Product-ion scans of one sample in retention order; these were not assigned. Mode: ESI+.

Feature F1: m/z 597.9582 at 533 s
m/z 597.9543, intensità 1000
m/z 173.1528, intensità 811
m/z 269.7180, intensità 347
m/z 115.1109, intensità 346
m/z 231.1945, intensità 292
m/z 298.7389, intensità 268
m/z 117.0901, intensità 210
m/z 270.2197, intensità 182
m/z 327.7603, intensità 177
m/z 233.1743, intensità 173

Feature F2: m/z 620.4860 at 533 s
m/z 620.4821, intensità 1000
m/z 617.4302, intensità 139
m/z 618.4366, intensità 88
m/z 616.9318, intensità 78
m/z 173.1536, intensità 74
m/z 617.9358, intensità 70
m/z 611.9661, intensità 67
m/z 115.1105, intensità 49
m/z 618.9214, intensità 42
m/z 117.0881, intensità 39

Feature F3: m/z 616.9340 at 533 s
m/z 616.9317, intensità 1000
m/z 611.9708, intensità 172
m/z 613.4323, intensità 166
m/z 608.4194, intensità 137
m/z 608.9212, intensità 121
m/z 173.1534, intensità 115
m/z 231.1900, intensità 86
m/z 613.9318, intensità 72
m/z 597.9587, intensità 63
m/z 251.1780, intensità 58

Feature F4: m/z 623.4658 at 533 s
m/z 620.9835, intensità 1000
m/z 620.4810, intensità 849
m/z 621.4849, intensità 500
m/z 623.4607, intensità 459
m/z 620.4120, intensità 93
m/z 611.9623, intensità 88
m/z 612.9720, intensità 78
m/z 621.4180, intensità 78
m/z 612.4718, intensità 76
m/z 173.1518, intensità 74

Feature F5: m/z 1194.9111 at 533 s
m/z 1194.9017, intensità 1000
m/z 611.4297, intensità 103
m/z 902.5065, intensità 67
m/z 289.2457, intensità 64
m/z 225.0560, intensità 61

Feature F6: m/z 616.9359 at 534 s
m/z 616.9321, intensità 1000
m/z 173.1529, intensità 265
m/z 613.4269, intensità 183
m/z 608.4158, intensità 164
m/z 611.9688, intensità 163
m/z 612.4703, intensità 158
m/z 613.9288, intensità 100
m/z 597.9510, intensità 99
m/z 614.4774, intensità 93
m/z 175.1324, intensità 91

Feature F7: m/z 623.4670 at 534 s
m/z 620.9824, intensità 1000
m/z 620.4823, intensità 769
m/z 623.4623, intensità 548
m/z 621.4825, intensità 371
m/z 612.4715, intensità 126
m/z 173.1512, intensità 110
m/z 620.4194, intensità 99
m/z 619.9094, intensità 98
m/z 611.9673, intensità 86
m/z 620.9203, intensità 86

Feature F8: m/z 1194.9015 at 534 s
m/z 1194.8992, intensità 1000
m/z 233.1933, intensità 69
m/z 365.1317, intensità 69
m/z 174.1560, intensità 66
m/z 931.2827, intensità 66
m/z 464.8990, intensità 63
m/z 937.9382, intensità 63
m/z 958.7425, intensità 63
m/z 115.1096, intensità 60
m/z 610.4209, intensità 60

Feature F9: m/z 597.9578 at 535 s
m/z 597.9551, intensità 1000
m/z 173.1527, intensità 895
m/z 269.7181, intensità 389
m/z 115.1107, intensità 297
m/z 231.1941, intensità 285
m/z 298.7391, intensità 250
m/z 233.1732, intensità 199
m/z 243.1750, intensità 177
m/z 327.7601, intensità 174
m/z 289.2362, intensità 150

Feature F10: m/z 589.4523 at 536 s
m/z 173.1507, intensità 1000
m/z 117.0904, intensità 649
m/z 115.1110, intensità 580
m/z 233.1722, intensità 410
m/z 231.1922, intensità 365
m/z 586.4406, intensità 337
m/z 175.1330, intensità 233
m/z 349.2580, intensità 205
m/z 115.0720, intensità 177
m/z 234.1791, intensità 167

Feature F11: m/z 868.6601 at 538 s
m/z 868.6600, intensità 1000
m/z 173.1532, intensità 495
m/z 231.1928, intensità 275
m/z 175.1330, intensità 181
m/z 117.0894, intensità 151
m/z 115.1106, intensità 138
m/z 233.1743, intensità 94
m/z 859.1350, intensità 85
m/z 617.4360, intensità 67
m/z 866.9500, intensità 67

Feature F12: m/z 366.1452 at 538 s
m/z 243.0979, intensità 1000
m/z 173.1317, intensità 962
m/z 264.8268, intensità 885
m/z 159.1178, intensità 846
m/z 238.9054, intensità 846
m/z 300.8773, intensità 846
m/z 198.9934, intensità 808
m/z 284.0387, intensità 769
m/z 346.1689, intensità 769
m/z 352.0606, intensità 769

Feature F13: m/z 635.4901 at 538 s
m/z 635.4841, intensità 1000
m/z 626.9741, intensità 170
m/z 627.9784, intensità 166
m/z 199.1312, intensità 146
m/z 173.1531, intensità 144
m/z 627.4730, intensità 102
m/z 633.4782, intensità 95
m/z 633.5406, intensità 87
m/z 115.1102, intensità 81
m/z 629.4461, intensità 79

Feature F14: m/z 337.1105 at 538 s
m/z 252.8677, intensità 1000
m/z 108.9695, intensità 957
m/z 185.8946, intensità 957
m/z 190.8993, intensità 870
m/z 322.2389, intensità 870
m/z 324.6596, intensità 870

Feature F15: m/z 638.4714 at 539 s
m/z 635.9886, intensità 1000
m/z 636.4879, intensità 835
m/z 638.4659, intensità 784
m/z 635.4866, intensità 703
m/z 626.9738, intensità 390
m/z 627.4731, intensità 263
m/z 115.1111, intensità 186
m/z 628.4751, intensità 178
m/z 269.7186, intensità 153
m/z 298.7442, intensità 153

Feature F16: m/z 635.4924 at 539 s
m/z 635.4889, intensità 1000
m/z 626.9741, intensità 269
m/z 627.4750, intensità 126
m/z 173.1535, intensità 104
m/z 233.1727, intensità 83
m/z 269.7142, intensità 82
m/z 115.1122, intensità 67
m/z 298.7431, intensità 58
m/z 633.4673, intensità 51
m/z 231.1960, intensità 45

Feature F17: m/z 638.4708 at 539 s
m/z 635.4880, intensità 1000
m/z 635.9907, intensità 903
m/z 638.4677, intensità 869
m/z 636.4890, intensità 444
m/z 627.4780, intensità 223
m/z 626.9707, intensità 187
m/z 117.0892, intensità 137
m/z 173.1553, intensità 113
m/z 115.1104, intensità 103
m/z 629.4528, intensità 99

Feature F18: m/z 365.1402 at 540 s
m/z 365.1348, intensità 1000
m/z 243.0948, intensità 50
m/z 179.0066, intensità 33
m/z 331.3498, intensità 30
m/z 363.2216, intensità 23

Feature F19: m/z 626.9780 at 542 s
m/z 626.9772, intensità 1000
m/z 173.1524, intensità 809
m/z 115.1112, intensità 303
m/z 269.7177, intensità 242
m/z 233.1746, intensità 216
m/z 327.7605, intensità 212
m/z 298.7392, intensità 184
m/z 624.7874, intensità 168
m/z 117.0903, intensità 160
m/z 624.5421, intensità 151

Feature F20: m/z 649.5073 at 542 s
m/z 649.5048, intensità 1000
m/z 337.1023, intensità 188
m/z 645.9528, intensità 154
m/z 646.4558, intensità 148
m/z 641.4975, intensità 121
m/z 646.9471, intensità 98
m/z 647.4579, intensità 87
m/z 231.1925, intensità 83
m/z 173.1524, intensità 78
m/z 647.9272, intensità 74

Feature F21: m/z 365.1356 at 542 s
m/z 365.1348, intensità 1000
m/z 226.9453, intensità 28

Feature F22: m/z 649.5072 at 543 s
m/z 649.5037, intensità 1000
m/z 646.9547, intensità 103
m/z 645.9512, intensità 88
m/z 646.4550, intensità 87
m/z 647.4474, intensità 75
m/z 640.9871, intensità 39
m/z 115.1118, intensità 36
m/z 337.1035, intensità 35
m/z 641.4865, intensità 31
m/z 338.1082, intensità 30

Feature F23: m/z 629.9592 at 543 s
m/z 626.9745, intensità 1000
m/z 627.4772, intensità 938
m/z 173.1529, intensità 704
m/z 627.9769, intensità 678
m/z 115.1104, intensità 565
m/z 629.9543, intensità 531
m/z 231.1929, intensità 388
m/z 269.7179, intensità 298
m/z 174.1560, intensità 278
m/z 117.0901, intensità 266

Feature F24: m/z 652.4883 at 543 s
m/z 649.5029, intensità 1000
m/z 650.0032, intensità 795
m/z 650.5049, intensità 414
m/z 652.4849, intensità 312
m/z 173.1522, intensità 117
m/z 648.9374, intensità 89
m/z 337.1034, intensità 86
m/z 640.9899, intensità 80
m/z 641.4866, intensità 78
m/z 115.1116, intensità 66

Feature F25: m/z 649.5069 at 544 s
m/z 649.5025, intensità 1000
m/z 646.4577, intensità 144
m/z 645.9553, intensità 114
m/z 646.9547, intensità 99
m/z 647.4496, intensità 91
m/z 173.1529, intensità 61
m/z 117.0887, intensità 45
m/z 640.9915, intensità 38
m/z 337.1031, intensità 32
m/z 642.5093, intensità 29

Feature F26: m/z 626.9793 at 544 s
m/z 626.9752, intensità 1000
m/z 173.1522, intensità 490
m/z 298.7373, intensità 248
m/z 231.1941, intensità 218
m/z 115.1110, intensità 214
m/z 233.1736, intensità 176
m/z 269.7195, intensità 163
m/z 327.7596, intensità 121
m/z 175.1315, intensità 104
m/z 117.0901, intensità 98

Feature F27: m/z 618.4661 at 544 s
m/z 173.1529, intensità 1000
m/z 117.0909, intensità 532
m/z 233.1725, intensità 445
m/z 115.1114, intensità 402
m/z 231.1965, intensità 398
m/z 407.2985, intensità 394
m/z 291.2135, intensità 378
m/z 618.4664, intensità 350
m/z 175.1313, intensità 287
m/z 289.2307, intensità 224

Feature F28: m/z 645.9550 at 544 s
m/z 645.9554, intensità 1000
m/z 641.9485, intensità 98
m/z 637.4370, intensità 95
m/z 642.4570, intensità 89
m/z 640.9929, intensità 83
m/z 173.1541, intensità 80
m/z 117.0902, intensità 78
m/z 115.1088, intensità 72
m/z 637.9451, intensità 49
m/z 643.9836, intensità 49

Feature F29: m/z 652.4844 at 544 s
m/z 649.5056, intensità 1000
m/z 650.0041, intensità 840
m/z 650.5059, intensità 506
m/z 652.4847, intensità 404
m/z 649.4364, intensità 120
m/z 641.4909, intensità 119
m/z 648.9354, intensità 83
m/z 640.9888, intensità 57
m/z 337.0977, intensità 52
m/z 649.9354, intensità 52

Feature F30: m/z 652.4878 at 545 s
m/z 649.5055, intensità 1000
m/z 650.0062, intensità 772
m/z 650.5072, intensità 557
m/z 652.4808, intensità 427
m/z 649.4304, intensità 150
m/z 648.9294, intensità 90
m/z 641.4920, intensità 74
m/z 173.1522, intensità 71
m/z 115.1092, intensità 60
m/z 640.9871, intensità 47

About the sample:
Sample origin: Homo sapiens
Acquired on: maXis
Preparation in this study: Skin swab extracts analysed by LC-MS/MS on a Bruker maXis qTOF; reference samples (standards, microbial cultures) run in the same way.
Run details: material: skin swab
Dataset: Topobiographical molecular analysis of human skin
